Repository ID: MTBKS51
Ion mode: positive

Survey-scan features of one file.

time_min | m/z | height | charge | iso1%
16.05 | 638.656 | 1.3e2 | - | -
16.05 | 513.423 | 1.1e2 | - | -
16.05 | 569.588 | 9.9e1 | - | -
16.05 | 443.346 | 9.6e1 | - | -
16.05 | 616.465 | 8.5e1 | - | -
16.05 | 394.341 | 8.2e1 | - | -
16.05 | 368.315 | 6.4e1 | - | -
16.05 | 428.418 | 5.7e1 | - | -
16.06 | 664.661 | 1.4e2 | - | -
16.06 | 502.433 | 1.2e2 | - | -
16.06 | 692.701 | 1.0e2 | - | -
16.06 | 704.706 | 7.0e1 | - | -
16.06 | 485.491 | 5.9e1 | - | -
16.06 | 102.087 | 5.7e1 | - | -
16.06 | 393.325 | 5.5e1 | - | -
16.06 | 653.663 | 5.4e1 | - | -
16.06 | 483.376 | 5.2e1 | - | -
16.06 | 432.359 | 4.9e1 | - | -
16.07 | 607.589 | 1.6e2 | - | -
16.07 | 571.485 | 1.5e2 | - | -
16.07 | 545.479 | 1.4e2 | - | -
16.07 | 631.586 | 1.3e2 | - | -
16.07 | 585.501 | 1.1e2 | - | -
16.07 | 649.632 | 1.1e2 | - | -
16.07 | 435.364 | 1.1e2 | - | -
16.07 | 448.383 | 1.0e2 | - | -
16.07 | 932.642 | 8.2e1 | 1 | 73
16.07 | 638.555 | 7.8e1 | - | -
16.07 | 397.344 | 7.5e1 | - | -
16.07 | 513.532 | 7.2e1 | - | -
16.07 | 669.603 | 6.0e1 | - | -
16.07 | 533.367 | 5.7e1 | - | -
16.07 | 663.452 | 4.8e1 | - | -
16.07 | 610.188 | 4.3e1 | - | -
16.08 | 452.413 | 1.5e2 | - | -
16.08 | 498.399 | 1.3e2 | - | -
16.08 | 473.377 | 1.2e2 | - | -
16.08 | 411.368 | 1.0e2 | - | -
16.08 | 583.599 | 7.3e1 | - | -
16.08 | 355.300 | 7.1e1 | - | -
16.08 | 724.651 | 6.2e1 | - | -
16.08 | 371.290 | 6.1e1 | - | -
16.08 | 639.663 | 5.8e1 | - | -
16.08 | 420.353 | 5.5e1 | - | -
16.08 | 720.728 | 4.3e1 | - | -
16.08 | 589.538 | 1.7e2 | - | -
16.08 | 601.537 | 1.5e2 | - | -
16.08 | 517.447 | 1.4e2 | - | -
16.08 | 643.556 | 1.2e2 | - | -
16.08 | 569.579 | 1.1e2 | - | -
16.08 | 627.553 | 1.0e2 | - | -
16.08 | 499.399 | 9.6e1 | - | -
16.08 | 367.312 | 8.5e1 | - | -
16.08 | 457.352 | 8.2e1 | - | -
16.08 | 540.440 | 7.9e1 | - | -
16.08 | 471.370 | 7.6e1 | - | -
16.08 | 486.392 | 7.0e1 | - | -
16.08 | 528.550 | 6.4e1 | - | -
16.08 | 741.451 | 6.2e1 | - | -
16.08 | 461.272 | 5.4e1 | - | -
16.08 | 791.580 | 4.5e1 | - | -
16.08 | 351.274 | 4.3e1 | - | -
16.08 | 142.996 | 4.1e1 | - | -
16.09 | 641.578 | 8.8e1 | - | -
16.09 | 273.170 | 6.4e1 | - | -
16.09 | 567.458 | 6.2e1 | - | -
16.09 | 382.341 | 4.6e1 | - | -
16.10 | 644.615 | 1.5e2 | - | -
16.10 | 557.473 | 1.5e2 | - | -
16.10 | 447.368 | 1.4e2 | - | -
16.10 | 617.579 | 1.2e2 | - | -
16.10 | 425.381 | 1.1e2 | - | -
16.10 | 433.354 | 1.0e2 | - | -
16.10 | 419.334 | 7.2e1 | - | -
16.10 | 427.395 | 6.6e1 | - | -
16.10 | 375.269 | 5.3e1 | - | -
16.10 | 678.259 | 4.5e1 | - | -
16.10 | 730.551 | 4.1e1 | - | -
16.11 | 467.428 | 1.3e2 | - | -
16.11 | 686.530 | 1.3e2 | - | -
16.11 | 338.348 | 7.2e1 | - | -
16.11 | 499.507 | 7.0e1 | - | -
16.11 | 429.331 | 6.3e1 | - | -
16.11 | 485.494 | 6.0e1 | - | -
16.11 | 611.635 | 5.8e1 | - | -
16.11 | 458.366 | 4.7e1 | - | -
16.12 | 436.386 | 1.2e2 | - | -
16.12 | 575.440 | 1.1e2 | - | -
16.12 | 742.637 | 6.7e1 | - | -
16.12 | 393.331 | 6.3e1 | - | -
16.12 | 431.340 | 5.4e1 | - | -
16.12 | 407.338 | 5.3e1 | - | -
16.13 | 525.515 | 1.6e2 | - | -
16.13 | 466.432 | 1.6e2 | - | -
16.13 | 491.434 | 1.5e2 | - | -
16.13 | 437.383 | 1.3e2 | - | -
16.13 | 688.665 | 1.2e2 | - | -
16.13 | 676.656 | 1.2e2 | - | -
16.13 | 583.497 | 1.0e2 | - | -
16.13 | 663.659 | 9.4e1 | - | -
16.13 | 542.557 | 8.7e1 | - | -
16.13 | 692.694 | 8.2e1 | - | -
16.13 | 920.719 | 6.4e1 | - | -
16.13 | 652.560 | 5.8e1 | - | -
16.13 | 595.495 | 5.7e1 | - | -
16.13 | 624.629 | 1.7e2 | - | -
16.13 | 584.506 | 1.7e2 | - | -
16.13 | 656.579 | 1.5e2 | - | -
16.13 | 678.680 | 1.3e2 | - | -
16.13 | 668.609 | 1.1e2 | - | -
16.13 | 474.404 | 8.5e1 | - | -
16.13 | 700.557 | 7.3e1 | - | -
16.13 | 513.523 | 6.9e1 | - | -
16.13 | 341.289 | 5.7e1 | - | -
16.14 | 556.468 | 1.7e2 | - | -
16.14 | 421.356 | 1.0e2 | - | -
16.14 | 514.432 | 8.6e1 | - | -
16.14 | 469.450 | 7.9e1 | - | -
16.14 | 623.526 | 7.0e1 | - | -
16.14 | 363.278 | 7.0e1 | - | -
16.14 | 625.649 | 6.8e1 | - | -
16.14 | 444.351 | 5.8e1 | - | -
16.14 | 291.260 | 5.7e1 | - | -
16.14 | 489.336 | 5.6e1 | - | -
16.15 | 545.478 | 1.5e2 | - | -
16.15 | 619.589 | 1.4e2 | - | -
16.15 | 587.518 | 1.4e2 | - | -
16.15 | 559.491 | 1.4e2 | - | -
16.15 | 489.411 | 1.3e2 | - | -
16.15 | 487.390 | 1.3e2 | - | -
16.15 | 499.405 | 1.2e2 | - | -
16.15 | 702.685 | 7.7e1 | 1 | 68
16.15 | 680.695 | 7.3e1 | - | -
16.15 | 740.648 | 6.3e1 | - | -
16.15 | 427.323 | 5.4e1 | - | -
16.15 | 282.281 | 5.3e1 | - | -
16.15 | 754.687 | 5.1e1 | - | -
16.15 | 430.337 | 4.0e1 | - | -
16.15 | 327.262 | 3.7e1 | - | -
16.16 | 601.524 | 1.5e2 | - | -
16.16 | 453.398 | 1.3e2 | - | -
16.16 | 674.650 | 1.2e2 | - | -
16.16 | 610.518 | 8.3e1 | - | -
16.16 | 660.496 | 7.0e1 | - | -
16.16 | 691.681 | 7.0e1 | - | -
16.16 | 409.359 | 5.8e1 | - | -
16.16 | 403.307 | 5.2e1 | - | -
16.17 | 642.590 | 1.3e2 | - | -
16.17 | 657.569 | 1.2e2 | - | -
16.17 | 516.447 | 1.2e2 | - | -
16.17 | 702.535 | 1.1e2 | - | -
16.17 | 436.377 | 1.0e2 | - | -
16.17 | 583.595 | 8.4e1 | - | -
16.17 | 471.373 | 7.5e1 | - | -
16.17 | 741.639 | 6.1e1 | - | -
16.17 | 313.242 | 6.0e1 | - | -
16.17 | 319.303 | 4.9e1 | - | -
16.17 | 385.290 | 3.9e1 | - | -
16.18 | 557.463 | 1.4e2 | - | -
16.18 | 670.613 | 1.3e2 | - | -
16.18 | 654.586 | 1.1e2 | - | -
16.18 | 439.389 | 1.0e2 | - | -
16.18 | 366.323 | 1.0e2 | - | -
16.18 | 541.560 | 9.5e1 | - | -
16.18 | 556.580 | 9.0e1 | - | -
16.18 | 617.481 | 8.2e1 | - | -
16.18 | 567.464 | 8.2e1 | - | -
16.18 | 746.572 | 8.2e1 | - | -
16.18 | 273.172 | 7.7e1 | - | -
16.18 | 597.617 | 7.3e1 | - | -
16.18 | 445.339 | 1.5e2 | - | -
16.18 | 512.415 | 1.2e2 | - | -
16.18 | 465.334 | 9.2e1 | - | -
16.18 | 363.291 | 7.6e1 | - | -
16.18 | 718.565 | 6.6e1 | - | -
16.18 | 680.591 | 6.5e1 | - | -
16.18 | 417.321 | 4.4e1 | - | -
16.19 | 539.531 | 1.6e2 | - | -
16.19 | 635.618 | 1.1e2 | - | -
16.19 | 666.675 | 1.0e2 | - | -
16.19 | 704.696 | 8.0e1 | - | -
16.19 | 182.973 | 7.4e1 | - | -
16.19 | 402.302 | 5.4e1 | - | -
16.19 | 790.589 | 4.9e1 | - | -
16.19 | 791.593 | 4.6e1 | - | -
16.20 | 459.359 | 1.2e2 | - | -
16.20 | 627.555 | 1.1e2 | - | -
16.20 | 631.586 | 9.7e1 | - | -
16.20 | 367.311 | 9.0e1 | - | -
16.20 | 623.628 | 8.7e1 | - | -
16.20 | 645.615 | 7.9e1 | - | -
16.20 | 675.655 | 7.7e1 | - | -
16.20 | 625.637 | 7.2e1 | - | -
16.20 | 355.304 | 6.9e1 | - | -
16.20 | 392.314 | 6.6e1 | - | -
16.20 | 102.094 | 6.1e1 | - | -
16.20 | 420.364 | 6.0e1 | - | -
16.20 | 458.369 | 5.9e1 | - | -
16.20 | 428.412 | 5.6e1 | - | -
16.20 | 681.703 | 4.1e1 | - | -
